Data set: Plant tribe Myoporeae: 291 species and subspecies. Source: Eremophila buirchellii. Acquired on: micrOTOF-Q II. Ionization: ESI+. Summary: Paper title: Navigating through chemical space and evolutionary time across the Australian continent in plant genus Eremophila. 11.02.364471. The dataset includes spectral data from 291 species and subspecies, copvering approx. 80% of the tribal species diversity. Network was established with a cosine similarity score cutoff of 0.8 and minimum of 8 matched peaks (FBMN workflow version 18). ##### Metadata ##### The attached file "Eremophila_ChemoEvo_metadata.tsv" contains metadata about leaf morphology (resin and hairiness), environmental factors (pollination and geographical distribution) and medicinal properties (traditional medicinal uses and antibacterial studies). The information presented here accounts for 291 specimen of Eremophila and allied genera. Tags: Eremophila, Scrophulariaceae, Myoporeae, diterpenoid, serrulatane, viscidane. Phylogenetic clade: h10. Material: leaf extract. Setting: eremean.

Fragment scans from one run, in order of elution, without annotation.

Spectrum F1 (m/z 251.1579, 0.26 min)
167.107/14.2
131.087/7.1
123.114/5.1
121.100/10.1
111.045/5.6
108.086/4.3
97.062/5.4
93.068/4.1
86.065/6.7
85.064/100.0
83.098/4.5
83.048/8.0
81.069/6.0
67.052/4.8
57.069/8.0

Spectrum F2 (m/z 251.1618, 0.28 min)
174.130/5.6
167.109/11.8
159.070/9.3
140.048/5.3
139.117/6.6
125.060/8.9
121.099/23.2
111.052/5.6
97.062/7.5
95.086/5.3
93.068/11.3
91.056/5.2
85.065/100.0
81.071/15.3
79.054/12.0

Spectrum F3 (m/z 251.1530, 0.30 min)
167.110/7.3
149.102/6.6
139.126/6.1
127.135/4.8
125.055/12.1
121.099/8.0
109.098/5.2
105.072/10.0
95.052/5.2
93.071/5.8
86.064/8.5
85.065/100.0
79.047/7.9
67.058/6.4
57.070/13.5

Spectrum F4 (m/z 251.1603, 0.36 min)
167.109/15.5
145.128/5.9
131.107/8.6
125.058/9.3
121.102/11.0
107.094/5.3
105.074/7.7
93.067/7.1
91.055/5.8
86.067/9.0
85.065/100.0
81.069/12.3
79.052/8.4
57.068/9.6

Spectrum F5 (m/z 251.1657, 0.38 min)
167.107/12.0
159.077/5.2
147.085/4.9
111.044/8.1
109.107/11.0
86.066/5.4
85.065/100.0
81.068/5.6
79.060/10.5
57.071/15.2

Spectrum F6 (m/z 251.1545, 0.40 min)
167.109/10.7
133.137/5.3
125.085/6.3
125.057/7.1
121.102/6.8
111.042/10.8
105.068/7.6
97.076/5.4
95.083/9.7
93.071/6.3
86.070/7.4
85.065/100.0
84.981/5.4
81.069/7.7
79.057/6.6

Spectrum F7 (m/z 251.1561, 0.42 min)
213.940/6.7
167.109/14.8
121.100/17.6
97.063/8.1
95.083/11.5
93.071/7.7
91.054/5.3
85.063/100.0
83.049/5.4
81.069/6.7
69.070/6.0
57.070/11.8

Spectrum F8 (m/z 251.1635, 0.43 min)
167.106/14.1
145.100/6.0
133.097/5.3
121.101/6.7
111.038/5.9
97.067/5.0
95.089/6.1
93.070/6.4
86.068/6.8
85.064/100.0
83.047/6.3
81.071/6.0
79.052/12.0

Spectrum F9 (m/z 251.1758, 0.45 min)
167.109/10.0
139.106/5.8
131.085/9.7
130.090/5.4
125.057/8.0
123.115/10.4
107.049/5.3
93.073/5.3
85.065/100.0
81.067/7.0
79.054/6.5
57.073/11.8

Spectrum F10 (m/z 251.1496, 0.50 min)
167.106/18.4
133.097/4.4
131.084/9.6
130.076/4.8
121.105/9.6
105.072/9.2
95.051/8.8
93.071/4.8
91.058/4.6
86.069/4.7
85.065/100.0
79.052/10.8
57.069/6.2

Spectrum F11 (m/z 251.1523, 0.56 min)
167.106/8.9
125.059/17.1
123.116/5.4
121.102/14.1
109.104/5.3
107.086/7.6
95.085/7.5
93.068/6.1
85.065/100.0
81.069/8.3
79.052/11.1
69.085/5.0
57.071/10.1

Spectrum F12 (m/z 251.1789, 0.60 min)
177.095/6.4
167.109/18.2
149.106/5.2
149.068/5.0
125.061/10.4
121.106/7.1
111.045/6.8
109.065/5.1
105.071/7.2
97.094/4.5
95.083/5.3
93.068/9.3
91.054/4.7
85.065/100.0
81.070/6.1
67.056/4.7

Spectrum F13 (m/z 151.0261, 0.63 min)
146.028/4.1
130.016/2.8
129.025/2.8
128.019/23.5
112.002/3.2
111.011/4.6
110.009/44.7
106.996/2.2
105.004/2.9
100.023/2.5
98.987/2.1
96.990/9.7
88.990/3.4
86.993/29.6
84.011/4.5
83.014/2.7
82.013/15.3
70.980/14.5
69.982/12.9
68.982/100.0
67.019/2.9
66.019/31.9

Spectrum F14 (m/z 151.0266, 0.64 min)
146.029/2.1
130.016/2.7
129.021/5.1
128.020/26.7
112.009/5.2
111.011/9.0
110.008/57.3
105.002/2.0
100.025/4.1
98.985/2.0
97.986/2.1
96.988/12.3
86.992/24.3
84.012/3.0
83.013/4.4
82.014/21.9
70.979/10.3
69.983/12.6
68.982/100.0
68.020/2.4
67.021/2.8
66.018/20.8

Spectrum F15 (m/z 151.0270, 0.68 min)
146.029/2.3
130.019/2.5
129.021/3.5
128.019/23.8
112.006/4.9
111.011/6.2
110.008/47.5
105.003/3.1
100.025/2.9
96.988/10.7
88.992/3.0
87.994/3.0
86.993/20.4
84.009/3.2
83.013/2.9
82.013/18.8
70.979/16.1
69.983/10.3
68.982/100.0
68.015/3.0
67.020/3.5
66.018/30.7

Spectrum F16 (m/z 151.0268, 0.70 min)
146.028/2.1
130.020/2.9
129.021/4.8
128.019/26.6
112.007/5.1
111.010/7.7
110.009/42.8
105.005/2.8
100.025/3.8
96.988/11.4
88.993/2.0
87.992/3.6
86.993/20.9
84.010/4.0
83.016/2.7
82.013/22.9
70.980/12.9
69.984/10.7
68.982/100.0
68.016/3.8
67.022/2.6
66.019/26.6

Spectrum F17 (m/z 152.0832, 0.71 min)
130.017/4.5
129.020/5.9
128.020/22.5
112.006/10.2
111.008/11.0
110.009/54.2
105.005/3.1
100.025/4.7
97.989/2.3
96.988/10.9
88.990/5.4
87.993/3.3
86.993/19.6
84.011/3.6
83.013/5.2
82.013/19.2
70.980/16.2
69.983/16.2
68.982/100.0
68.016/4.7
67.020/3.6
66.018/28.0

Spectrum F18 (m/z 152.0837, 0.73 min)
130.018/3.9
128.019/22.7
112.006/7.6
111.008/10.4
110.008/52.2
105.002/4.8
100.024/3.0
98.985/2.9
97.988/4.9
96.988/11.7
88.991/2.7
87.993/3.5
86.992/23.8
84.012/4.3
83.012/3.5
82.014/21.6
70.979/13.3
69.982/19.2
68.982/100.0
68.017/4.6
67.020/4.9
66.019/25.1

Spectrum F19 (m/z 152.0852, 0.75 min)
129.019/4.7
128.018/18.6
112.009/4.1
111.008/5.5
110.009/39.2
104.998/4.0
97.988/2.9
96.988/9.8
88.994/4.0
86.992/20.8
84.960/3.4
84.012/4.0
83.012/3.3
82.014/18.3
72.044/2.8
70.979/14.6
69.982/12.1
68.982/100.0
68.015/4.2
67.021/3.6
66.019/28.6
61.026/3.1

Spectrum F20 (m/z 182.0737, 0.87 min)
147.042/6.2
146.094/5.2
137.076/6.3
136.077/50.8
131.073/10.3
123.044/56.6
120.050/5.0
119.049/49.8
118.072/6.7
109.062/6.6
107.048/11.8
99.045/5.8
96.066/4.9
95.051/36.7
92.055/6.3
91.054/100.0
85.027/14.6
83.051/6.0
81.031/5.5
77.038/7.3
69.034/27.2
65.036/6.0

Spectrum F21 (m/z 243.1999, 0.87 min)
241.154/17.1
225.193/4.9
173.135/9.4
172.133/100.0
156.020/5.3
155.123/8.5
154.123/46.6
140.092/5.0
128.101/4.3
126.092/19.0
123.049/4.1
115.075/10.2
112.114/20.3
112.073/5.5
98.069/7.1
97.063/6.6
84.084/5.7
84.042/6.2
76.073/4.9
72.078/4.9
70.065/8.5
69.067/13.3

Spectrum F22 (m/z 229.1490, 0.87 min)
167.071/8.4
144.038/6.4
143.087/8.7
142.086/100.0
126.088/4.7
124.073/13.8
114.091/7.1
114.058/7.1
107.044/4.7
84.076/9.4
70.065/83.9
60.080/4.5

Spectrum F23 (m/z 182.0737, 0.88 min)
147.044/12.6
146.093/5.7
137.079/10.3
136.076/65.9
131.077/5.9
124.055/4.5
123.045/61.2
119.050/47.9
107.048/10.2
106.046/5.1
103.055/4.3
95.050/49.5
92.061/11.2
91.056/100.0
87.048/4.6
85.030/10.8
81.030/6.7
77.042/8.4
69.033/16.4
65.038/8.0

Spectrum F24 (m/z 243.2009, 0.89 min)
241.155/37.5
225.199/4.3
173.138/6.5
172.133/100.0
155.125/9.1
154.126/50.3
127.099/4.5
126.144/4.1
126.091/22.8
124.072/5.7
115.071/7.2
113.037/5.0
112.111/10.7
98.096/9.9
97.063/9.8
96.076/6.4
87.045/7.4
84.083/8.0
84.044/5.4
70.064/8.2
69.070/10.5

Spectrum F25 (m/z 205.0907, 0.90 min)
188.076/7.7
170.062/16.1
160.104/7.5
160.075/13.5
159.091/19.3
147.066/5.1
146.060/97.4
145.098/6.4
144.080/36.8
143.072/32.8
142.064/23.4
132.084/31.1
131.069/4.5
130.065/15.8
127.049/4.2
119.066/10.3
118.066/100.0
117.064/7.0
115.055/6.2
95.058/3.5
91.057/7.9
83.048/4.8

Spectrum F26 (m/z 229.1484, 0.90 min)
169.006/4.2
167.068/12.3
144.105/4.1
143.088/8.1
142.087/100.0
130.068/5.1
124.078/4.5
121.072/4.5
114.099/6.9
114.061/7.4
98.059/5.7
84.076/4.2
84.040/4.4
71.066/7.6
70.064/81.3
67.048/4.1

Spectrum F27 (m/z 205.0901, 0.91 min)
189.074/3.6
188.073/14.5
170.060/18.1
160.075/11.5
159.092/14.6
147.067/18.4
146.061/97.5
144.082/46.6
143.071/22.4
142.071/12.9
132.078/25.9
131.098/4.2
131.074/5.2
130.066/13.3
119.069/13.3
118.066/100.0
117.093/4.5
117.059/13.9
115.057/9.0
91.052/6.5
74.021/5.5
63.033/3.6

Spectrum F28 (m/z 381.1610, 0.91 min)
263.196/6.3
220.126/7.0
207.064/10.0
204.143/6.2
202.155/6.0
188.064/11.0
166.123/5.3
159.005/7.2
154.060/5.8
147.120/5.8
138.100/6.2
132.102/37.2
132.044/7.8
130.086/10.8
125.120/6.0
116.052/7.0
90.055/8.1
86.097/29.1
71.070/9.2
70.065/100.0

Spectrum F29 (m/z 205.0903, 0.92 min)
188.074/14.4
178.050/6.3
170.063/13.6
160.078/11.6
160.039/5.9
159.091/17.0
147.064/10.0
146.061/91.9
144.079/45.6
143.072/20.3
142.065/14.3
133.080/3.6
132.081/34.2
130.065/14.5
119.070/8.9
118.065/100.0
117.063/8.8
116.058/4.9
115.055/9.0
103.053/4.1
91.053/9.8
74.024/5.1

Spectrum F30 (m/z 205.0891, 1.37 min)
178.050/10.9
170.064/16.4
160.035/14.7
159.096/15.9
158.081/6.5
147.060/12.8
146.060/100.0
145.089/14.1
144.080/28.4
143.072/29.6
142.065/14.7
132.081/16.4
130.065/17.3
119.063/9.5
118.065/68.5
117.066/8.6
115.054/6.3
91.053/5.8
85.024/4.6
67.061/5.9

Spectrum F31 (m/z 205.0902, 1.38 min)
188.071/7.5
188.022/4.0
178.047/15.4
170.062/11.0
160.043/7.2
159.094/17.0
147.055/9.5
146.062/88.9
145.078/6.0
144.083/29.8
143.074/24.6
142.065/7.8
132.082/16.2
130.066/7.5
119.075/7.1
118.064/100.0
117.065/12.2
115.058/6.6
91.053/6.8
85.068/6.6
83.053/3.8
74.023/5.9

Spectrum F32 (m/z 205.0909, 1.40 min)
188.070/5.6
179.053/5.2
178.051/4.7
170.060/13.3
160.040/11.8
159.089/31.4
155.055/5.7
147.064/12.0
146.059/88.7
144.080/29.7
143.072/28.8
142.064/24.0
132.108/9.1
132.078/32.5
130.067/11.3
121.083/5.9
119.072/10.5
118.065/100.0
117.064/11.1
115.055/18.5
95.087/5.5
91.054/7.8

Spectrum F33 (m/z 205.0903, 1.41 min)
189.086/6.8
188.069/14.8
178.053/4.1
170.060/7.0
160.042/11.5
159.093/12.4
147.123/3.2
147.065/12.7
146.059/100.0
144.081/42.9
144.046/3.2
143.074/13.5
142.065/8.8
132.081/22.7
130.066/10.6
119.074/5.1
118.064/72.0
117.067/6.4
115.052/9.6
91.053/3.4
74.024/3.4

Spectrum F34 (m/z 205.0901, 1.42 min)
188.069/10.7
178.050/5.3
171.061/7.0
170.059/16.1
160.073/7.2
160.039/15.5
159.092/8.6
147.061/17.9
146.060/95.0
145.093/6.2
144.080/47.3
143.072/22.3
142.068/16.2
132.082/38.7
132.043/4.1
130.063/14.0
119.071/7.2
118.065/100.0
117.063/7.7
115.057/10.2
91.055/8.7
74.027/5.1

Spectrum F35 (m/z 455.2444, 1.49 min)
346.865/6.6
212.074/5.3
205.100/57.3
189.070/16.0
188.070/100.0
146.056/5.7

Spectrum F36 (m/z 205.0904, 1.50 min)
188.071/8.0
178.056/3.6
171.066/2.7
170.061/15.0
160.090/2.3
160.043/5.7
159.091/19.8
147.064/15.2
146.060/100.0
145.084/4.6
144.080/38.7
143.072/20.8
142.066/18.9
132.081/25.3
130.067/10.9
119.066/10.3
118.065/91.1
117.065/9.0
116.054/1.9
115.055/10.7
91.055/6.2
74.023/2.9

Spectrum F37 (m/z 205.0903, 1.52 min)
188.073/6.9
178.047/3.8
170.063/11.7
160.037/5.9
159.092/13.0
147.063/10.2
146.059/100.0
145.082/4.3
144.080/44.1
143.073/22.8
142.065/12.7
133.086/2.9
132.082/22.0
131.071/2.1
130.066/14.6
119.068/7.1
118.065/84.6
117.063/7.1
116.056/4.0
115.054/10.0
91.054/7.2
74.023/2.5

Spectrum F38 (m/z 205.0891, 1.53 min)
188.070/11.6
178.050/1.9
171.062/2.3
170.061/14.6
160.044/2.7
159.089/13.5
155.059/1.6
147.063/9.4
146.060/100.0
145.086/3.3
144.080/32.1
143.072/24.2
142.065/11.7
132.081/23.9
131.067/2.1
130.067/8.7
119.068/5.5
118.065/85.7
117.062/10.2
115.053/10.3
91.056/2.9
74.022/3.8

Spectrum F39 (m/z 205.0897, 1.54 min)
189.072/1.9
188.068/9.6
178.051/3.9
171.064/2.6
170.059/12.6
160.041/4.5
159.091/17.2
147.065/8.8
146.060/100.0
145.083/3.8
144.079/43.4
143.073/19.7
142.065/14.5
133.082/2.3
132.081/24.2
130.063/11.2
119.069/5.8
118.065/93.8
117.065/9.1
116.054/2.5
115.053/9.1
91.054/6.0

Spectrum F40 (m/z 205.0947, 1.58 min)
188.067/10.1
178.051/6.3
170.062/12.1
160.042/13.3
159.092/11.6
147.064/10.1
146.060/100.0
145.082/4.5
144.081/49.4
143.072/29.8
142.065/13.9
133.086/3.3
132.128/1.8
132.082/21.7
130.065/11.4
119.069/5.4
118.065/96.0
117.066/12.3
116.061/2.8
115.055/12.2
91.059/3.6
74.034/1.9

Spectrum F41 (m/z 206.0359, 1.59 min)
188.071/12.0
178.049/13.0
171.061/3.8
170.061/18.8
160.090/4.3
160.039/27.4
159.094/13.3
147.065/12.0
146.060/88.3
145.084/3.8
144.081/45.0
143.074/19.6
142.065/17.2
132.081/23.1
132.041/4.9
130.062/7.0
119.070/10.1
118.065/100.0
117.069/9.7
115.055/8.9
91.053/6.7
74.024/7.6

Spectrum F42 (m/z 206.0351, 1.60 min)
188.067/9.7
178.051/18.3
171.059/3.9
170.060/10.5
161.041/8.1
160.039/20.5
159.092/16.4
155.063/4.2
147.065/11.5
146.060/100.0
145.082/3.4
144.080/39.7
143.072/30.5
142.065/13.9
132.080/23.5
130.064/7.8
119.069/13.3
118.065/91.5
117.060/4.7
115.052/6.0
103.052/3.4
91.051/6.8

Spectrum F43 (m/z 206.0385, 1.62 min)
188.074/16.9
179.053/5.2
178.049/43.8
170.062/24.4
161.039/5.2
160.040/44.7
159.093/16.7
147.061/16.4
146.061/100.0
145.079/10.3
144.080/43.2
143.073/18.5
142.066/14.1
133.080/3.6
132.078/26.4
132.038/9.8
130.064/10.3
119.069/11.1
118.064/93.4
117.065/7.5
115.054/8.7
91.052/8.6

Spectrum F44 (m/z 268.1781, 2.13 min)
193.119/11.0
167.102/8.9
139.107/4.4
125.060/13.6
121.100/10.0
111.050/10.9
85.065/100.0

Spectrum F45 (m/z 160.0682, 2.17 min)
132.081/59.0
131.073/41.1
130.067/12.5
118.062/9.1
117.057/100.0
116.071/4.7
92.051/7.8
89.040/7.2
72.937/7.6
65.041/7.3

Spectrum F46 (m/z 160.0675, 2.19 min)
133.090/3.3
132.080/55.9
131.074/40.7
130.064/7.0
118.065/12.6
117.056/100.0
105.068/5.4
92.039/2.8
89.041/4.9
72.935/6.2
65.039/3.8

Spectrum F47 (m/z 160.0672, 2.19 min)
145.932/1.9
133.082/4.8
132.082/56.0
131.072/44.8
130.066/12.8
118.062/11.4
117.057/100.0
105.067/2.6
95.083/2.5
92.050/5.1
90.046/3.5
72.938/3.1

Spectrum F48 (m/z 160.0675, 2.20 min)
133.081/6.8
132.079/61.3
131.119/2.4
131.073/55.1
130.067/10.6
118.061/10.2
117.057/100.0
105.067/6.2
103.051/3.0
95.082/1.7
92.053/1.9
91.056/2.8
90.045/1.7
77.033/1.7
72.936/2.1

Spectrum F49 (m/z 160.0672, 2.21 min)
133.084/7.5
132.080/54.2
131.073/55.9
130.064/15.3
118.090/2.9
118.060/7.3
117.057/100.0
115.055/1.5
105.068/4.1
103.065/1.3
100.961/1.7
93.072/1.6
92.051/3.5
91.054/1.6
90.050/1.5
89.036/2.3
72.934/4.0
65.045/1.6

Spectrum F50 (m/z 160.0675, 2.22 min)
135.041/1.2
133.084/9.4
132.080/61.3
131.073/45.5
130.066/11.2
118.061/9.1
117.058/100.0
116.049/2.5
115.053/1.5
105.070/1.5
102.080/1.2
92.049/6.3
91.050/2.7
90.045/2.0
89.036/3.2
77.036/1.9
71.927/1.5
65.039/2.3

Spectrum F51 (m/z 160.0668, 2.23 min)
137.024/1.3
133.083/5.5
132.080/57.4
131.072/38.9
130.065/8.7
118.061/7.2
117.058/100.0
116.050/1.1
115.055/1.1
110.058/1.7
106.063/2.1
105.067/1.5
103.053/1.8
92.050/5.6
91.056/2.8
90.046/1.1
89.043/1.3
72.935/1.1
65.038/3.0

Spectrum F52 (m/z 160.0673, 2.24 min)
133.082/3.9
132.081/61.3
131.072/47.9
130.065/9.6
118.061/10.4
117.058/100.0
116.930/1.4
116.045/1.1
110.060/1.3
105.068/3.0
93.048/1.6
92.051/4.8
91.053/2.9
90.045/1.6
89.036/2.8
77.040/1.0
72.933/1.5
71.927/1.1
65.042/1.3

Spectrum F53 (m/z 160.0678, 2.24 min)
133.083/5.8
132.166/1.1
132.080/64.9
131.073/39.4
130.064/11.8
118.063/5.8
117.058/100.0
116.050/2.2
115.053/1.4
106.061/1.1
105.070/4.3
93.057/1.2
92.049/5.1
90.065/1.2
90.044/2.1
89.944/1.2
89.039/3.2
77.037/1.4
72.939/1.7
65.039/1.7
55.936/1.5

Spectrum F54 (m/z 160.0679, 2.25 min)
133.083/3.4
132.080/48.7
131.073/35.3
130.065/11.1
118.060/8.0
117.057/100.0
105.085/1.8
103.068/1.0
93.059/1.4
92.050/3.7
91.057/1.3
79.053/1.2
77.036/1.3
72.940/1.0
65.040/2.0

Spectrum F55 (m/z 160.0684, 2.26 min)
145.049/1.3
133.081/5.3
132.081/56.4
131.073/46.0
130.064/11.4
118.062/6.7
117.057/100.0
116.050/1.8
115.056/1.6
110.060/1.8
105.095/1.2
105.072/1.7
103.052/1.8
92.050/4.2
91.053/2.7
90.049/1.6
89.037/2.8
77.036/1.0
72.938/1.1
65.038/4.8

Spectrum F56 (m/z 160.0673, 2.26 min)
134.064/1.1
133.085/7.2
132.080/63.4
131.072/47.8
130.066/9.5
118.060/7.9
117.058/100.0
116.049/2.6
115.975/1.1
115.056/1.3
106.065/2.2
105.069/3.3
103.055/1.7
92.050/5.5
91.052/3.6
90.044/3.6
89.940/1.5
89.040/2.9
77.040/1.3
72.935/2.8
65.037/2.6

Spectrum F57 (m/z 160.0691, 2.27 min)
133.087/5.6
132.080/46.1
131.073/38.0
130.064/7.4
118.061/7.3
117.057/100.0
116.052/1.9
110.064/1.3
105.073/1.4
92.050/4.3
90.047/1.1
89.042/1.6

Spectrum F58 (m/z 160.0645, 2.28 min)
133.084/5.9
132.128/1.6
132.081/48.6
131.074/31.3
130.064/9.9
128.945/1.3
118.061/6.8
117.125/1.1
117.057/100.0
116.076/1.4
115.036/1.3
113.097/1.1
110.061/2.7
105.068/2.8
103.055/1.3
92.049/4.8
91.053/1.1
90.050/2.4
89.038/2.1
72.937/1.7
65.040/3.7

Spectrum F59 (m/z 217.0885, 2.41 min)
183.097/6.6
169.073/4.0
146.065/4.9
145.081/7.6
144.082/100.0
143.073/6.0
132.093/4.7
130.068/5.0
118.059/4.2
99.045/11.3
74.023/14.5

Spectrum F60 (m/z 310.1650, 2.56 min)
252.996/4.0
252.095/7.8
251.091/100.0
227.027/4.0
207.061/16.6
175.040/10.8
160.075/4.0
147.039/4.1
133.064/4.2
109.099/4.0

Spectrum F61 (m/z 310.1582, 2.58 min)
253.101/5.8
252.088/18.1
251.208/4.5
251.091/100.0
208.072/6.4
207.065/19.1
175.043/6.5
149.074/4.0
147.039/5.2

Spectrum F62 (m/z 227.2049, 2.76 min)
227.207/5.2
157.142/14.6
156.139/100.0
112.112/6.4
99.081/26.3
91.053/6.1
71.085/8.1

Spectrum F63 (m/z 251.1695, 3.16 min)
217.120/4.8
186.095/5.1
167.105/7.1
125.061/6.1
121.097/9.3
111.045/9.4
105.069/10.5
93.073/10.7
91.052/5.3
85.065/100.0
57.069/6.2
